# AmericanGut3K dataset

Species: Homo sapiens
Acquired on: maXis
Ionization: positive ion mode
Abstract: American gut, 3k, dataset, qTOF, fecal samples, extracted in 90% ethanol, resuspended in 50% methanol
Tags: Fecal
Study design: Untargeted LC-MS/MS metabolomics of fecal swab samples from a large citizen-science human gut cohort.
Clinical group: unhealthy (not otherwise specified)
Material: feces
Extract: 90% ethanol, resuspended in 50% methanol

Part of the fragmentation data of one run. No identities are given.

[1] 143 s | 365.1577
(305.1577 | 115)
(363.1631 | 999)
(365.1586 | 349)

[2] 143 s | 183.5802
(117.0362 | 68)
(119.0018 | 68)
(126.0448 | 327)
(131.0524 | 77)
(139.0517 | 141)
(141.9573 | 146)
(143.0022 | 78)
(145.0167 | 81)
(148.0605 | 105)
(161.0651 | 999)
(162.0608 | 78)
(163.0263 | 244)
(164.9857 | 85)
(181.0389 | 121)

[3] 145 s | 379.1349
(319.1353 | 185)
(321.1229 | 48)
(377.1395 | 999)
(379.1369 | 542)

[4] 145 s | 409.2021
(96.0462 | 46)
(116.0763 | 48)
(127.0423 | 42)
(198.8514 | 44)
(200.9850 | 46)
(224.0539 | 42)
(257.1860 | 84)
(259.0971 | 42)
(262.1595 | 48)
(391.1939 | 306)
(392.1917 | 95)
(407.1965 | 99)
(407.2387 | 48)
(409.2024 | 999)

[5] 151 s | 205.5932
(101.0074 | 56)
(102.8750 | 68)
(126.0438 | 79)
(139.0525 | 156)
(145.0192 | 135)
(148.0547 | 234)
(160.0569 | 127)
(161.0644 | 810)
(163.0275 | 472)
(181.0349 | 86)
(183.0786 | 999)
(184.0828 | 46)
(189.0446 | 186)
(196.0894 | 46)

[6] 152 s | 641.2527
(89.0599 | 155)
(133.0868 | 214)
(156.0122 | 68)
(177.1125 | 106)
(271.0320 | 130)
(371.2274 | 999)
(372.2311 | 176)

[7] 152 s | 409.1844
(349.1835 | 114)
(407.1890 | 999)
(409.1873 | 109)

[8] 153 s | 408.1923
(349.1841 | 689)
(350.1852 | 99)
(408.1924 | 999)

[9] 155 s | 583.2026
(92.1223 | 139)
(150.0679 | 101)
(193.0750 | 126)
(235.1035 | 101)
(254.0403 | 111)
(287.1407 | 139)
(343.0319 | 101)
(423.1111 | 117)
(442.0047 | 104)
(463.2457 | 149)
(548.1823 | 107)
(548.9865 | 104)
(581.3064 | 145)
(583.2012 | 999)

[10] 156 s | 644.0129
(131.0846 | 67)
(134.0464 | 71)
(145.0912 | 83)
(202.0190 | 71)
(289.0554 | 106)
(386.1041 | 92)
(444.0840 | 65)
(481.0960 | 73)
(481.2664 | 115)
(523.2759 | 77)
(641.2555 | 173)
(641.3263 | 77)
(642.2557 | 108)
(644.0112 | 999)

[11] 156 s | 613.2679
(159.0746 | 51)
(202.0699 | 45)
(212.1061 | 49)
(343.1508 | 48)
(379.1454 | 47)
(389.1707 | 52)
(417.1667 | 97)
(496.2869 | 49)
(509.0730 | 45)
(553.1605 | 44)
(593.2557 | 60)
(610.2841 | 84)
(611.2527 | 443)
(613.2672 | 999)

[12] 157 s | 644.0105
(166.1328 | 105)
(211.1355 | 121)
(274.1189 | 108)
(283.0520 | 128)
(336.1368 | 164)
(343.9986 | 108)
(372.2188 | 118)
(481.2627 | 495)
(482.2652 | 118)
(544.6810 | 111)
(640.3154 | 125)
(641.2384 | 488)
(642.2617 | 252)
(644.0081 | 999)

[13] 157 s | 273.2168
(86.0980 | 451)
(154.0571 | 65)
(160.0779 | 70)
(160.9765 | 65)
(162.9534 | 75)
(168.9111 | 77)
(172.0749 | 80)
(182.9499 | 84)
(237.2009 | 113)
(249.0375 | 101)
(252.1035 | 118)
(256.1194 | 106)
(258.0890 | 68)
(273.2152 | 999)

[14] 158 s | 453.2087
(393.2118 | 36)
(451.2148 | 723)
(453.2108 | 999)

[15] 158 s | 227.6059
(126.0435 | 97)
(139.0537 | 150)
(145.0170 | 72)
(148.0569 | 54)
(161.0649 | 315)
(163.0279 | 239)
(174.0750 | 82)
(181.0394 | 100)
(183.0786 | 346)
(189.0430 | 134)
(205.0907 | 999)
(207.0542 | 303)

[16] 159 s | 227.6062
(139.0490 | 75)
(145.0145 | 56)
(148.0581 | 77)
(151.1148 | 46)
(161.0670 | 365)
(163.0259 | 142)
(174.0703 | 72)
(181.0415 | 197)
(183.0794 | 451)
(189.0460 | 158)
(205.0915 | 999)
(206.0938 | 49)
(207.0535 | 297)
(225.0648 | 44)

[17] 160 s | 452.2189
(393.2110 | 508)
(394.2132 | 79)
(452.2194 | 999)

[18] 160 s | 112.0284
(75.0100 | 93)
(81.0103 | 79)
(84.0163 | 100)
(90.0157 | 59)
(93.0202 | 999)
(98.0072 | 67)
(99.0207 | 439)
(103.0231 | 53)
(106.0224 | 48)
(112.0282 | 899)

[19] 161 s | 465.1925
(168.0793 | 24)
(176.0985 | 23)
(198.0920 | 27)
(203.8126 | 23)
(295.1615 | 25)
(301.1000 | 44)
(302.0793 | 25)
(336.1404 | 31)
(349.1818 | 23)
(363.1527 | 29)
(407.1857 | 183)
(447.0189 | 27)
(462.2898 | 52)
(465.1939 | 999)

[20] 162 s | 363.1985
(126.0887 | 70)
(130.9954 | 70)
(133.9102 | 76)
(176.0643 | 78)
(207.0992 | 72)
(233.1461 | 115)
(260.0594 | 95)
(265.8722 | 85)
(275.1987 | 76)
(300.1714 | 98)
(303.1094 | 72)
(361.1601 | 197)
(361.6544 | 76)
(363.2001 | 999)

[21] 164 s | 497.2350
(265.1051 | 26)
(451.2156 | 24)
(495.2410 | 521)
(495.2997 | 84)
(497.2358 | 999)

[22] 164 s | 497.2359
(495.2423 | 586)
(497.2358 | 999)

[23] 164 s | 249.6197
(139.0522 | 101)
(145.0167 | 114)
(161.0659 | 361)
(163.0277 | 355)
(164.0324 | 55)
(174.0748 | 81)
(181.0403 | 60)
(183.0789 | 327)
(189.0440 | 265)
(205.0904 | 477)
(207.0531 | 319)
(218.1024 | 60)
(227.1045 | 999)
(233.0683 | 211)

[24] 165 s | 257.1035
(138.0323 | 133)
(145.0163 | 73)
(147.0388 | 401)
(159.0479 | 77)
(160.0460 | 143)
(179.0024 | 161)
(182.0621 | 240)
(202.9995 | 142)
(204.0733 | 271)
(205.0163 | 112)
(240.1569 | 70)
(240.1933 | 98)
(249.0389 | 203)
(257.1034 | 999)

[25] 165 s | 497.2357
(437.2382 | 106)
(495.2411 | 999)
(497.2372 | 525)

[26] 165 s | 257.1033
(131.0009 | 224)
(138.0318 | 363)
(147.0399 | 550)
(149.0137 | 303)
(160.0443 | 269)
(161.0661 | 174)
(162.1376 | 187)
(179.0006 | 196)
(182.0600 | 471)
(184.9863 | 272)
(196.0823 | 193)
(204.0740 | 477)
(235.0888 | 250)
(257.1016 | 999)

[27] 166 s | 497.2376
(437.2363 | 117)
(495.2413 | 999)
(497.2386 | 140)

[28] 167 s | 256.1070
(127.1167 | 103)
(135.0790 | 100)
(149.0089 | 145)
(159.0532 | 207)
(160.0442 | 118)
(163.0217 | 118)
(177.9674 | 100)
(182.0603 | 100)
(183.0825 | 160)
(196.0893 | 201)
(209.0864 | 100)
(212.0795 | 103)
(227.1058 | 103)
(256.1074 | 999)

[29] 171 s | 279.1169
(86.0955 | 214)
(89.0598 | 261)
(138.0332 | 516)
(147.0354 | 623)
(160.0466 | 395)
(160.9901 | 148)
(174.0727 | 137)
(178.9999 | 285)
(182.0592 | 217)
(203.0693 | 135)
(204.0730 | 628)
(205.0190 | 332)
(249.0437 | 206)
(279.1168 | 999)

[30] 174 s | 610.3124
(140.0481 | 44)
(221.1387 | 55)
(292.0962 | 112)
(293.1091 | 57)
(302.1015 | 37)
(346.1755 | 38)
(380.7452 | 43)
(385.1374 | 53)
(460.9182 | 37)
(508.1703 | 52)
(515.2173 | 41)
(547.3351 | 97)
(608.3631 | 52)
(610.3113 | 999)

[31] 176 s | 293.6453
(89.0596 | 156)
(161.0663 | 251)
(163.0280 | 367)
(174.0731 | 144)
(189.0433 | 290)
(196.0850 | 203)
(207.0525 | 223)
(218.1010 | 325)
(233.0682 | 465)
(240.1122 | 156)
(249.1174 | 482)
(251.0820 | 652)
(271.1313 | 999)
(277.0956 | 228)

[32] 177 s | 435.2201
(89.0607 | 46)
(135.0229 | 42)
(169.0190 | 28)
(177.1144 | 27)
(198.0980 | 35)
(225.1236 | 36)
(241.0973 | 29)
(291.0648 | 28)
(331.1103 | 32)
(363.1267 | 44)
(405.2481 | 39)
(408.1747 | 29)
(433.2038 | 172)
(435.2167 | 999)

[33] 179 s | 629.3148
(133.0869 | 16)
(155.0698 | 13)
(183.1232 | 7)
(196.1334 | 6)
(315.1598 | 7)
(437.2248 | 10)
(525.2920 | 6)
(607.1909 | 7)
(626.2840 | 11)
(626.3573 | 8)
(627.3206 | 143)
(629.3151 | 999)

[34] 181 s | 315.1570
(163.0260 | 23)
(196.0871 | 23)
(207.0534 | 67)
(218.1008 | 29)
(225.0643 | 25)
(227.1069 | 24)
(233.0650 | 22)
(240.1147 | 41)
(249.1086 | 23)
(251.0800 | 73)
(277.0917 | 49)
(293.1424 | 124)
(302.0428 | 52)
(315.1573 | 999)

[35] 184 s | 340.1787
(89.0605 | 11)
(122.0668 | 6)
(133.0871 | 21)
(144.0798 | 10)
(146.0600 | 5)
(166.0910 | 9)
(177.1080 | 7)
(207.0556 | 5)
(233.0655 | 6)
(337.1727 | 11)
(337.6676 | 13)
(338.1713 | 77)
(338.6740 | 22)
(340.1788 | 999)

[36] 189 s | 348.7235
(80.0547 | 167)
(89.0601 | 999)
(102.0687 | 176)
(124.0808 | 352)
(133.0852 | 899)
(144.0788 | 195)
(146.0938 | 145)
(155.1003 | 286)
(166.0907 | 226)
(177.1129 | 523)
(188.1076 | 152)
(199.1238 | 208)
(221.1374 | 316)
(340.2099 | 149)

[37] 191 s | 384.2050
(89.0592 | 126)
(133.0872 | 68)
(144.0774 | 41)
(166.0882 | 40)
(175.0985 | 10)
(177.1116 | 46)
(188.1028 | 29)
(210.1146 | 27)
(277.0935 | 13)
(373.2114 | 16)
(373.7134 | 23)
(381.7003 | 48)
(382.2003 | 50)
(384.2054 | 999)

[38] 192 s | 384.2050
(89.0595 | 124)
(133.0843 | 48)
(134.0920 | 16)
(144.0775 | 33)
(166.0901 | 44)
(177.1161 | 18)
(188.1010 | 24)
(210.1149 | 30)
(359.6890 | 21)
(373.2150 | 15)
(373.7122 | 19)
(381.6992 | 85)
(382.1969 | 57)
(384.2051 | 999)

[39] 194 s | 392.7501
(80.0556 | 109)
(89.0602 | 999)
(133.0859 | 716)
(144.0760 | 183)
(155.0994 | 140)
(166.0883 | 121)
(177.1129 | 545)
(188.1028 | 108)
(199.1255 | 162)
(221.1386 | 170)
(243.1531 | 101)
(265.1691 | 117)
(384.2348 | 183)
(391.1922 | 134)

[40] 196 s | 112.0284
(75.0100 | 49)
(81.0147 | 43)
(84.0152 | 320)
(90.0147 | 82)
(90.1028 | 45)
(93.0206 | 999)
(99.0196 | 291)
(102.0244 | 48)
(106.0344 | 64)
(112.0285 | 910)

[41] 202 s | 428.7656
(80.0544 | 191)
(87.0430 | 98)
(89.0602 | 771)
(102.0692 | 302)
(124.0817 | 180)
(133.0868 | 999)
(155.0992 | 274)
(168.1034 | 94)
(177.1126 | 732)
(199.1283 | 152)
(221.1378 | 151)
(265.1658 | 98)
(301.1137 | 84)
(427.1790 | 85)

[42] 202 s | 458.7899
(89.0597 | 999)
(124.0812 | 146)
(133.0865 | 828)
(144.0781 | 274)
(155.0998 | 135)
(166.0899 | 254)
(177.1121 | 626)
(188.1031 | 122)
(199.1249 | 210)
(210.1210 | 159)
(221.1367 | 401)
(243.1499 | 152)
(265.1652 | 123)
(457.2329 | 515)

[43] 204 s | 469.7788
(89.0599 | 999)
(103.0406 | 178)
(133.0851 | 729)
(144.0774 | 158)
(151.0667 | 232)
(155.1041 | 169)
(166.0917 | 320)
(177.1119 | 414)
(188.1044 | 275)
(217.1088 | 123)
(221.1359 | 211)
(347.1698 | 166)
(461.2621 | 254)
(461.7669 | 145)

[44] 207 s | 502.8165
(87.0453 | 199)
(89.0605 | 999)
(133.0868 | 866)
(144.0781 | 191)
(155.0980 | 110)
(166.0914 | 240)
(177.1119 | 522)
(188.1038 | 272)
(210.1178 | 180)
(221.1388 | 395)
(232.1314 | 123)
(265.1631 | 146)
(309.1903 | 110)
(501.2620 | 480)

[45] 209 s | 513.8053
(89.0598 | 999)
(133.0873 | 852)
(166.0915 | 272)
(177.1122 | 400)
(188.1030 | 369)
(210.1156 | 261)
(221.1422 | 256)
(232.1331 | 372)
(254.1411 | 145)
(265.1705 | 140)
(276.1516 | 145)
(503.3221 | 272)
(505.2939 | 402)
(505.8018 | 210)

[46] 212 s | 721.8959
(89.0593 | 179)
(133.0852 | 232)
(177.1155 | 74)
(393.2082 | 87)
(437.2361 | 85)
(481.2661 | 104)
(710.4020 | 278)
(710.9019 | 227)
(711.4047 | 78)
(718.3860 | 198)
(718.9127 | 289)
(719.4142 | 305)
(719.9120 | 138)
(721.8940 | 999)

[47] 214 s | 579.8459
(89.0598 | 999)
(133.0866 | 825)
(166.0907 | 303)
(177.1129 | 504)
(210.1153 | 175)
(221.1403 | 200)
(254.1417 | 383)
(276.1549 | 323)
(569.3629 | 184)
(571.3347 | 609)
(571.8348 | 345)
(577.3641 | 178)
(578.3243 | 220)
(579.8444 | 547)

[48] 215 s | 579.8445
(89.0596 | 999)
(133.0870 | 967)
(144.0774 | 134)
(177.1111 | 709)
(199.1277 | 192)
(210.1179 | 284)
(221.1378 | 146)
(232.1316 | 199)
(276.1578 | 147)
(571.3338 | 392)
(571.8396 | 263)
(577.3562 | 121)
(578.2700 | 113)
(579.8442 | 553)

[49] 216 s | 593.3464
(89.0600 | 804)
(90.0623 | 112)
(133.0867 | 999)
(144.0801 | 109)
(166.0907 | 127)
(177.1129 | 524)
(188.1042 | 186)
(210.1170 | 176)
(221.1390 | 171)
(232.1292 | 237)
(254.1402 | 108)
(589.8134 | 104)
(590.3123 | 215)
(590.8695 | 131)

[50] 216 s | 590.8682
(89.0588 | 994)
(102.0676 | 218)
(133.0854 | 999)
(144.0781 | 292)
(166.0903 | 137)
(177.1133 | 573)
(210.1200 | 112)
(221.1368 | 209)
(232.1347 | 121)
(243.1520 | 221)
(254.1510 | 117)
(287.1501 | 98)
(298.1637 | 112)
(589.3103 | 547)

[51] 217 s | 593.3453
(87.0425 | 282)
(89.0589 | 705)
(133.0868 | 999)
(134.0895 | 143)
(144.0780 | 128)
(166.0908 | 214)
(177.1114 | 419)
(188.1033 | 316)
(221.1391 | 148)
(232.1318 | 171)
(243.1517 | 196)
(276.1577 | 146)
(590.3255 | 173)
(591.3575 | 183)

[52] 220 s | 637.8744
(89.0599 | 644)
(133.0865 | 999)
(166.0901 | 186)
(177.1121 | 663)
(188.1021 | 257)
(221.1391 | 336)
(232.1286 | 147)
(276.1568 | 129)
(343.1295 | 113)
(634.3408 | 148)
(634.8959 | 147)
(635.2979 | 130)
(635.9001 | 121)
(637.8761 | 207)

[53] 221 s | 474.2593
(89.0593 | 78)
(146.0965 | 44)
(166.0934 | 54)
(180.1021 | 999)
(181.1041 | 141)
(303.1681 | 77)
(305.1867 | 127)
(471.2647 | 62)
(474.2600 | 339)

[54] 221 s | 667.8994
(89.0606 | 509)
(133.0854 | 515)
(177.1133 | 241)
(178.1113 | 111)
(265.1659 | 138)
(298.1685 | 127)
(331.1759 | 120)
(656.9087 | 264)
(657.3971 | 132)
(659.3874 | 292)
(659.8837 | 209)
(665.4248 | 323)
(665.9270 | 314)
(667.8969 | 999)

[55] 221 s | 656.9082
(89.0612 | 672)
(133.0857 | 999)
(134.0878 | 168)
(177.1129 | 651)
(188.1052 | 283)
(199.1301 | 202)
(210.1200 | 175)
(221.1392 | 480)
(243.1520 | 236)
(254.1443 | 180)
(265.1665 | 163)
(648.3900 | 170)
(655.3578 | 980)
(656.9032 | 178)

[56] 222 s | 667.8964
(87.0438 | 141)
(89.0603 | 461)
(133.0853 | 620)
(144.0785 | 379)
(166.0886 | 213)
(177.1102 | 465)
(195.0914 | 166)
(221.1398 | 266)
(232.1275 | 150)
(309.1926 | 182)
(656.9113 | 154)
(659.3875 | 379)
(665.4250 | 409)
(667.8977 | 999)

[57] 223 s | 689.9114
(89.0590 | 542)
(133.0867 | 891)
(177.1106 | 250)
(221.1362 | 140)
(232.1314 | 260)
(254.1442 | 230)
(276.1527 | 196)
(678.9116 | 331)
(679.4265 | 136)
(681.3916 | 194)
(681.8912 | 207)
(687.4311 | 504)
(687.9416 | 321)
(689.9110 | 999)

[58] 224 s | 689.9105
(89.0602 | 619)
(90.0620 | 265)
(124.0815 | 194)
(133.0865 | 980)
(144.0790 | 328)
(177.1109 | 433)
(221.1371 | 176)
(239.1141 | 184)
(243.1471 | 202)
(265.1664 | 194)
(678.9266 | 231)
(681.4038 | 220)
(687.4437 | 380)
(689.9139 | 999)

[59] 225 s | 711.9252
(89.0597 | 191)
(133.0876 | 241)
(135.0901 | 104)
(177.1126 | 140)
(308.7085 | 106)
(700.9349 | 357)
(701.4417 | 151)
(701.9708 | 111)
(703.3951 | 151)
(703.9133 | 163)
(709.4417 | 283)
(709.9437 | 132)
(710.3895 | 108)
(711.9238 | 999)

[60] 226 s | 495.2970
(133.0855 | 46)
(396.3270 | 639)
(397.3307 | 106)
(414.3369 | 999)
(415.3423 | 247)
(416.3464 | 40)
(495.2957 | 198)
